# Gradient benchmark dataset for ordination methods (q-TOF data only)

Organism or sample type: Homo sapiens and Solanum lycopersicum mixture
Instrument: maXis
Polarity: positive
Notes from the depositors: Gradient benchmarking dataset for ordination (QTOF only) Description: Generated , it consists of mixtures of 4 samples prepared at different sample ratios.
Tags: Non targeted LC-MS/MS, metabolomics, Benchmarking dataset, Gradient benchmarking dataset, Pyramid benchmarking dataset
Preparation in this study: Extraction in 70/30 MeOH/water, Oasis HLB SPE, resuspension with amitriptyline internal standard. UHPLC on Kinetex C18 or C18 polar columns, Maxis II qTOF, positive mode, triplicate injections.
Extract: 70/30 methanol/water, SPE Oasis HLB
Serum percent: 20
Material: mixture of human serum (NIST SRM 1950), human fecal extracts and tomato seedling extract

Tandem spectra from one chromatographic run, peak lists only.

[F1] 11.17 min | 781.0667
<pre>
210.1272: 7
219.1328: 3
321.2779: 2
359.2252: 2
400.2736: 19
400.7753: 10
401.2365: 1
401.2759: 3
403.2811: 100
404.2845: 15
419.2456: 1
</pre>

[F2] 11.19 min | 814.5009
<pre>
184.0707: 3
278.0958: 6
279.0962: 3
303.2675: 9
317.1231: 5
330.1772: 3
332.1798: 37
333.1854: 15
334.1879: 4
335.2600: 3
351.1968: 8
356.1786: 3
357.1823: 3
362.1842: 3
364.1681: 12
365.1771: 4
367.1382: 3
373.2011: 8
374.1898: 43
375.1966: 100
376.1992: 24
377.2033: 5
392.1965: 4
393.1993: 2
416.2134: 3
417.2078: 38
418.2112: 10
434.2127: 8
435.2192: 34
436.2234: 8
437.1915: 3
494.2283: 8
495.2376: 3
497.3074: 4
610.4390: 8
611.4452: 4
</pre>

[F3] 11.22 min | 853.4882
<pre>
181.0524: 5
197.0446: 5
199.0296: 6
237.0535: 7
237.0777: 6
237.1136: 5
251.0971: 6
269.0312: 15
271.0505: 5
283.0454: 14
297.0605: 8
303.2663: 9
325.0975: 9
332.1842: 6
335.1906: 16
339.1100: 17
341.1034: 9
349.2020: 16
351.1976: 10
374.1998: 12
375.1870: 5
377.1947: 21
378.1981: 6
403.2808: 26
404.2806: 5
409.2341: 6
416.2065: 7
417.2178: 5
435.2010: 7
437.2200: 100
438.2231: 26
439.2176: 39
440.2120: 9
471.3424: 7
475.2762: 11
499.3466: 5
</pre>

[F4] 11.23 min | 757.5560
<pre>
125.0203: 2
184.0730: 1
295.2638: 1
377.2653: 84
378.2689: 19
379.2740: 1
403.2807: 100
404.2853: 26
405.2882: 3
</pre>

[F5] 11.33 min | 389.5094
<pre>
93.0332: 2
95.0846: 3
108.0437: 22
109.0995: 3
110.0570: 10
123.1158: 4
136.0387: 100
138.0559: 11
154.0492: 3
164.0405: 2
206.0796: 3
220.1015: 4
227.1608: 2
234.1098: 2
239.2375: 5
248.1309: 4
259.8401: 2
262.1429: 3
276.1579: 2
304.1866: 2
348.2859: 3
374.2666: 16
</pre>

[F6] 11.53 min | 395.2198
<pre>
116.9728: 20
118.9778: 11
131.0007: 23
140.0034: 13
140.9847: 17
143.0003: 26
145.0167: 19
147.0089: 13
148.9608: 30
153.0191: 13
155.0378: 15
157.0137: 25
158.9926: 17
160.9887: 16
162.9900: 13
167.0385: 17
170.9950: 28
173.0090: 50
174.9911: 94
176.9866: 32
178.9961: 15
181.0519: 18
183.0471: 13
184.9876: 23
185.0116: 38
187.0247: 25
189.0055: 100
191.0003: 30
195.0674: 21
199.0264: 36
201.0209: 10
203.0206: 29
205.0149: 10
209.0859: 18
313.1617: 27
331.1819: 21
</pre>

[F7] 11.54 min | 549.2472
<pre>
123.0820: 1
149.1282: 1
179.0680: 1
201.1691: 1
209.0426: 1
255.1398: 1
269.1324: 1
295.1950: 4
306.9944: 1
313.2040: 12
314.2100: 2
331.2150: 17
349.2263: 1
449.2944: 1
462.2050: 1
462.2376: 1
476.0001: 1
477.2614: 2
489.2219: 2
490.2408: 7
491.2448: 2
494.0045: 2
521.2577: 7
522.2565: 4
547.2938: 1
547.3864: 2
549.2476: 100
</pre>

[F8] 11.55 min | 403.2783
<pre>
95.0485: 7
95.0860: 3
105.0746: 5
107.0879: 6
113.0587: 17
115.9587: 3
117.9587: 7
120.0837: 5
121.0945: 4
123.0810: 3
125.0183: 7
137.0947: 3
154.0473: 3
159.1253: 4
165.0932: 9
177.1246: 3
241.0669: 4
243.0470: 3
269.9378: 3
272.0008: 3
313.2061: 4
319.1374: 3
321.1376: 3
321.2761: 8
331.2149: 7
339.1469: 3
403.2814: 100
</pre>

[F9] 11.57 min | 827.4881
<pre>
125.0226: 10
139.0776: 3
173.1292: 4
183.0449: 7
184.0748: 6
193.1235: 3
259.1953: 3
301.2263: 3
331.1870: 5
381.2942: 5
382.0619: 3
385.2734: 20
386.2740: 3
397.1681: 3
403.2828: 74
404.2873: 14
445.2916: 83
446.2897: 23
447.3226: 4
469.3408: 3
478.9553: 3
519.2964: 18
520.2953: 4
549.2661: 14
550.2858: 3
553.2963: 3
665.4297: 3
746.9972: 3
825.4852: 7
827.4915: 100
</pre>

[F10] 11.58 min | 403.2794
<pre>
91.0497: 2
95.0497: 8
95.0863: 1
111.1137: 2
113.0582: 12
114.0616: 2
115.9650: 3
116.9721: 3
121.0679: 1
121.9680: 3
122.9768: 1
123.9645: 1
125.0205: 12
133.9736: 1
137.0989: 1
145.1030: 1
149.0934: 2
155.0024: 1
158.1046: 1
159.1120: 1
164.0832: 1
165.0924: 6
167.1097: 1
173.1361: 2
177.0976: 2
177.1312: 1
193.1133: 1
239.2012: 3
247.9084: 1
274.9369: 1
289.9489: 2
313.2137: 2
321.2819: 6
333.2591: 1
401.2596: 2
403.2815: 100
</pre>

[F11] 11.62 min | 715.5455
<pre>
125.0221: 1
177.0534: 2
184.0761: 1
335.2552: 100
336.2580: 22
337.2615: 2
403.2813: 80
404.2841: 19
405.2895: 2
</pre>

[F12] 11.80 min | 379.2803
<pre>
98.9781: 7
130.9999: 20
140.9812: 19
143.0011: 21
149.0107: 8
153.0212: 12
154.9938: 8
157.0164: 11
158.0216: 9
159.0160: 10
167.0087: 6
167.0354: 12
169.0013: 6
170.9957: 9
173.0076: 12
173.0304: 7
174.9913: 40
179.0343: 14
181.0524: 22
185.0078: 38
187.0063: 6
189.0056: 33
198.0021: 7
199.0248: 28
203.0238: 9
205.0261: 6
213.0404: 10
225.0370: 8
251.0703: 9
267.0892: 7
269.0793: 7
279.2600: 6
282.1623: 6
297.2759: 8
308.1516: 6
379.2811: 100
</pre>

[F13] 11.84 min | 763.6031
<pre>
125.0208: 1
184.0729: 11
185.0779: 1
379.2815: 100
380.2856: 26
381.2914: 3
403.2824: 1
405.3324: 1
407.3124: 45
408.3156: 11
409.3167: 2
443.2376: 1
</pre>

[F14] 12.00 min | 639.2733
<pre>
147.1154: 10
177.0520: 6
195.0981: 10
235.1333: 7
337.0258: 9
371.1532: 6
393.0850: 9
479.2456: 13
480.2339: 6
487.2153: 8
492.2498: 9
493.2236: 7
493.2593: 15
513.3398: 8
523.2347: 6
525.1873: 9
537.2554: 19
543.4092: 6
547.2194: 13
547.3386: 7
551.2656: 21
552.2728: 100
553.2787: 30
554.2802: 10
571.3959: 10
579.2576: 22
580.2653: 11
581.2446: 13
581.3661: 8
582.2527: 11
582.3649: 10
607.2512: 17
622.2667: 9
624.2814: 6
637.3088: 11
637.4064: 9
</pre>

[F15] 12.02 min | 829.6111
<pre>
236.1599: 2
250.1761: 2
305.9801: 1
387.2886: 3
388.2894: 1
405.2953: 10
406.2963: 2
407.2367: 1
443.2777: 3
445.2845: 1
447.3072: 100
448.3100: 26
449.3180: 3
485.3594: 1
827.4988: 2
</pre>

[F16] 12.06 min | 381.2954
<pre>
116.9836: 21
130.9993: 29
132.9955: 13
134.9989: 11
140.9871: 20
143.0003: 35
151.0038: 14
153.0215: 35
155.0061: 21
157.0137: 33
159.0092: 15
161.0134: 14
165.0171: 14
167.0345: 25
169.0243: 12
170.9938: 29
171.0332: 14
174.9902: 59
176.9845: 27
181.0522: 32
184.9870: 42
185.0116: 51
187.0050: 26
189.0056: 100
190.0086: 13
191.0011: 38
199.0005: 32
199.0247: 65
201.0042: 11
203.0235: 19
213.0405: 15
217.0384: 13
223.0312: 11
227.0546: 12
239.0545: 11
297.1130: 11
</pre>

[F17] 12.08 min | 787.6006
<pre>
184.0739: 4
403.2862: 2
405.2099: 1
405.2969: 100
406.3011: 25
407.3047: 4
507.2548: 1
519.2918: 2
785.1403: 1
785.4820: 10
</pre>

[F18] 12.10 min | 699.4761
<pre>
93.0698: 3
119.0837: 2
125.0019: 3
133.1031: 2
147.1160: 9
161.1361: 2
171.1133: 3
173.0116: 2
174.9880: 3
184.0732: 100
189.1276: 6
190.9978: 3
201.0247: 2
207.1398: 7
208.1425: 3
209.0832: 2
213.0419: 2
239.2381: 2
256.0739: 2
281.1406: 3
281.1734: 22
282.1799: 5
297.1295: 3
313.2695: 18
314.2719: 5
321.2364: 2
336.1766: 5
337.1672: 3
338.1700: 2
339.1822: 4
341.3058: 4
342.3085: 3
405.3087: 2
519.4047: 13
520.4108: 7
622.0231: 3
</pre>

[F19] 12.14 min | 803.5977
<pre>
86.0961: 2
109.1019: 2
123.0430: 2
123.0834: 3
125.0218: 2
184.0751: 26
213.1591: 3
244.1304: 9
271.1714: 2
277.1433: 2
284.0013: 5
315.1401: 2
315.1655: 3
341.2187: 2
361.2707: 6
362.2082: 2
405.2960: 100
406.2981: 21
407.3022: 3
419.2256: 3
419.2790: 13
420.2720: 3
421.1590: 2
421.2270: 4
421.2929: 95
422.2973: 19
423.3002: 3
424.3083: 3
427.1929: 3
681.5366: 2
741.9423: 2
</pre>

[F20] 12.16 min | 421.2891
<pre>
91.0573: 4
109.0624: 6
121.1045: 5
130.9964: 5
136.0550: 5
137.0372: 4
137.0603: 100
138.0622: 11
139.0702: 8
149.0931: 8
153.0213: 5
158.9904: 3
162.0680: 3
163.0764: 16
169.0190: 3
172.9866: 3
177.0912: 83
178.0957: 12
179.0216: 3
183.0307: 3
185.0149: 4
189.0067: 5
191.1055: 40
192.1105: 4
197.0678: 3
201.0202: 5
211.0227: 4
213.0040: 4
213.0404: 6
217.0433: 5
225.0442: 4
239.0361: 3
252.1423: 3
333.2205: 3
400.3579: 4
419.2735: 3
</pre>

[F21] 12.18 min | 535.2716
<pre>
149.0471: 3
167.0567: 3
207.0337: 5
223.0622: 23
224.0649: 5
225.0439: 26
226.0379: 4
266.9974: 11
268.0029: 2
268.9797: 1
281.0488: 11
282.0453: 2
282.2815: 2
283.0291: 2
284.9432: 1
285.0114: 38
286.0117: 6
299.0612: 29
300.0605: 3
301.0659: 1
303.0202: 2
355.0698: 38
356.0649: 6
357.0754: 1
359.0237: 4
371.1073: 2
373.0877: 2
463.2870: 4
464.2834: 1
476.2582: 4
477.2650: 2
506.2339: 1
507.2750: 5
508.2765: 2
520.2481: 2
535.2703: 100
</pre>

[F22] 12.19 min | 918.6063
<pre>
123.0777: 3
136.0391: 2
209.1262: 3
227.1400: 6
236.0923: 4
239.1770: 3
267.1251: 3
302.1248: 3
319.2404: 7
335.2670: 3
337.2519: 35
338.2559: 9
355.2655: 4
357.2780: 4
359.2807: 3
380.1760: 4
382.2032: 3
436.2482: 2
473.2794: 3
490.2951: 100
491.2968: 51
492.3010: 11
508.3041: 14
509.3009: 4
526.3223: 9
527.2996: 4
846.5453: 3
847.5807: 4
864.5639: 5
865.5994: 3
882.5912: 3
883.6002: 4
900.5951: 5
901.6116: 3
902.6163: 2
918.6023: 6
</pre>

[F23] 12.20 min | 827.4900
<pre>
181.0786: 4
184.0692: 4
305.2507: 4
305.9797: 12
313.1793: 7
331.1807: 12
336.2550: 5
357.2882: 3
399.3292: 3
405.2966: 3
425.2142: 3
451.1922: 4
471.1879: 3
519.2927: 32
520.2968: 4
531.2557: 7
729.4323: 4
731.4186: 3
809.4675: 15
810.4462: 5
810.4928: 5
825.4980: 4
827.4937: 100
</pre>

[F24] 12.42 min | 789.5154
<pre>
97.1000: 4
109.0615: 5
109.1032: 4
117.0717: 4
119.0822: 5
123.0423: 6
131.0865: 10
135.1064: 5
145.1029: 7
147.1177: 10
149.0967: 5
159.1150: 7
161.1345: 5
173.1287: 9
184.0728: 20
195.1303: 4
203.1432: 5
219.1372: 4
219.1744: 42
220.1750: 10
247.2048: 5
257.1863: 11
275.2009: 89
276.2018: 7
293.2115: 5
313.2764: 10
335.2577: 100
336.2593: 15
349.2370: 32
350.2395: 9
407.3173: 17
609.4493: 51
610.4522: 16
611.4723: 5
654.5005: 4
787.1453: 6
</pre>

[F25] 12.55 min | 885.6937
<pre>
123.0362: 3
372.1408: 3
393.1867: 3
454.3426: 100
455.3467: 33
456.3417: 4
457.3517: 4
472.2838: 3
602.3929: 2
885.7017: 12
</pre>

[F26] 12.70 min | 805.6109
<pre>
124.9997: 3
147.1150: 4
181.0821: 6
184.0737: 64
185.0870: 6
284.0059: 4
304.2723: 4
313.2740: 7
323.2917: 3
363.2948: 4
405.2503: 8
405.2969: 90
406.2991: 29
407.2208: 5
421.3091: 5
423.2020: 4
423.3080: 100
424.3100: 32
425.3097: 4
552.2868: 3
803.4965: 6
</pre>

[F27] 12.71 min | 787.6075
<pre>
109.0978: 10
145.1033: 11
165.0871: 6
179.1060: 6
184.0740: 72
185.0768: 8
217.1489: 6
219.1721: 7
275.1986: 16
335.2565: 6
349.2343: 6
351.2465: 6
357.1616: 6
405.2962: 100
406.3026: 28
407.2281: 6
407.3022: 7
423.3106: 24
424.3189: 13
483.3560: 6
524.5073: 19
525.5029: 15
784.4787: 7
</pre>

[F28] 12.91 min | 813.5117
<pre>
91.0293: 2
127.0355: 2
184.0731: 35
185.0770: 2
207.0202: 3
237.1014: 3
295.1472: 2
317.2077: 3
335.2561: 4
357.2474: 2
410.3380: 3
423.3020: 3
519.2932: 15
520.2945: 5
521.3133: 3
535.2874: 8
536.3046: 2
813.5111: 100
</pre>

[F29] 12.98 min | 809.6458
<pre>
133.0981: 5
180.1005: 4
184.0719: 90
185.0771: 15
195.1004: 5
209.0829: 5
243.2097: 5
251.1937: 5
255.1166: 8
259.2086: 6
291.1634: 7
292.1932: 4
301.1654: 6
335.2561: 5
351.2617: 6
390.3412: 4
409.2690: 6
409.3281: 100
410.3233: 27
420.1790: 5
423.3113: 57
424.3130: 28
450.3216: 6
519.2941: 28
525.3256: 5
535.2914: 11
683.4700: 11
729.3887: 5
806.5128: 9
807.3894: 6
807.5510: 9
</pre>

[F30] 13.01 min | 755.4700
<pre>
109.0272: 5
123.1232: 6
133.1044: 8
157.0982: 5
184.0736: 100
185.0813: 14
225.0884: 6
227.0625: 7
261.2187: 6
279.1498: 6
358.2881: 10
359.2874: 10
367.3099: 8
368.0841: 5
369.1409: 6
384.1524: 7
409.3282: 46
410.3367: 10
491.2523: 16
505.2739: 8
510.7738: 5
753.3743: 5
755.4709: 74
</pre>

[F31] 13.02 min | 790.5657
<pre>
121.0990: 6
126.1040: 5
139.1143: 4
147.1191: 7
153.0851: 4
159.1141: 5
161.1357: 4
184.0751: 18
193.1166: 5
211.1428: 4
249.2255: 4
257.1366: 4
259.2033: 4
277.2171: 20
293.1372: 4
335.2012: 4
335.2557: 15
351.2456: 13
377.2774: 7
379.2633: 5
397.2242: 7
397.2675: 8
398.2638: 5
403.2784: 4
409.1443: 4
415.2825: 9
416.2855: 7
611.4677: 6
612.4425: 5
771.5494: 13
773.5519: 4
787.5400: 6
788.5063: 4
788.5614: 4
790.5645: 100
</pre>

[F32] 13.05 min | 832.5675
<pre>
95.0919: 5
164.0365: 5
166.1563: 5
184.0751: 10
207.0562: 5
233.1675: 4
239.2371: 6
261.2245: 5
262.2506: 26
280.2531: 12
281.2660: 6
313.2298: 5
313.2731: 100
314.2782: 20
317.2611: 6
347.0859: 4
360.2281: 9
361.2244: 4
404.3147: 13
422.3243: 24
423.3254: 13
434.2681: 7
573.4861: 11
575.5035: 10
654.4821: 20
672.4396: 4
672.4946: 30
673.5040: 6
674.4914: 8
</pre>

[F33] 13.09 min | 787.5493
<pre>
91.0543: 3
184.0720: 34
185.0742: 7
186.0760: 4
219.1748: 3
253.2498: 3
261.0851: 3
337.2679: 3
362.3109: 3
387.1771: 4
395.2605: 8
396.2501: 3
617.5066: 4
787.5446: 100
</pre>

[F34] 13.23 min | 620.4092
<pre>
125.9912: 3
269.9374: 5
287.9467: 4
289.9431: 6
290.9259: 4
291.9394: 3
309.9537: 2
311.9469: 3
329.9587: 3
331.9540: 11
332.9402: 2
333.9497: 4
349.9623: 3
351.9606: 7
352.9455: 2
353.9565: 4
371.9725: 3
373.9644: 5
391.9740: 3
393.9714: 22
395.9647: 5
413.9769: 15
414.9658: 3
415.9723: 13
416.9587: 2
455.9872: 19
457.9861: 6
475.9938: 24
477.9898: 43
478.9899: 4
494.0019: 3
540.0057: 100
541.0071: 10
558.0164: 34
559.0225: 4
620.4077: 4
</pre>

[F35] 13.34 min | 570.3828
<pre>
83.0875: 6
96.0795: 5
107.0871: 7
131.0882: 4
151.1151: 6
182.0499: 100
183.0551: 10
184.0515: 6
194.0513: 21
196.0635: 29
197.0690: 8
203.1809: 5
250.1131: 36
251.1198: 9
284.2964: 7
302.0629: 5
311.3013: 4
312.3195: 5
323.1440: 4
502.3252: 18
503.3294: 10
514.3187: 12
515.3270: 7
570.3870: 13
</pre>

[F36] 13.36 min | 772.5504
<pre>
142.0847: 4
175.1190: 6
184.0723: 27
313.2795: 25
314.2789: 10
320.2908: 5
341.3028: 5
357.2788: 6
362.3065: 100
363.3100: 27
364.3092: 5
373.2793: 5
460.2762: 5
461.2911: 4
491.3679: 4
613.4910: 5
628.5491: 5
769.5569: 4
770.5020: 5
</pre>

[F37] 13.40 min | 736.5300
<pre>
184.0721: 1
320.2562: 1
482.3075: 1
556.4734: 1
574.4761: 1
592.4365: 3
593.4459: 2
594.4517: 1
610.4543: 3
611.4521: 1
717.5224: 3
718.5248: 2
736.5354: 100
</pre>

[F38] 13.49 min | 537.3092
<pre>
95.0856: 4
107.0898: 2
223.0885: 2
224.0645: 2
256.2228: 4
256.2640: 91
257.2729: 3
262.2504: 16
263.2561: 3
274.2737: 7
281.2928: 3
282.2789: 8
283.2645: 54
284.2949: 52
302.3088: 9
311.2941: 56
312.2957: 3
349.1618: 2
420.2453: 2
535.2716: 4
537.3120: 100
</pre>

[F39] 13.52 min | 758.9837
<pre>
95.0513: 3
109.1008: 3
121.0935: 4
123.0416: 5
125.0000: 3
149.1325: 4
153.1276: 3
175.1390: 3
184.0740: 100
185.0762: 11
186.0848: 3
199.0598: 3
207.0993: 3
209.0255: 3
209.0742: 3
239.0355: 3
245.2303: 3
250.2556: 3
262.2559: 27
263.2160: 3
275.2031: 3
277.1841: 3
280.2621: 3
281.2592: 3
313.1017: 3
333.1393: 3
335.2600: 3
337.2783: 5
338.3004: 3
355.2068: 3
459.2528: 3
516.4769: 4
534.4902: 5
564.3730: 2
609.4012: 3
697.5727: 3
</pre>

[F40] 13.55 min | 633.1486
<pre>
149.0498: 1
165.1274: 1
223.0669: 4
224.0677: 2
225.0542: 4
226.0439: 3
227.0404: 4
266.9978: 2
268.0009: 2
281.0521: 2
283.0235: 1
283.0540: 2
285.0154: 6
286.0084: 3
287.0069: 6
299.0639: 4
300.0647: 2
301.0578: 4
302.0590: 3
303.0656: 1
355.0709: 7
356.0700: 6
357.0674: 12
358.0655: 5
359.0229: 2
359.0689: 1
360.0229: 3
361.0262: 3
362.0310: 2
363.0283: 1
373.0992: 2
375.0799: 1
431.0828: 1
519.4140: 2
631.4519: 1
633.1502: 100
</pre>
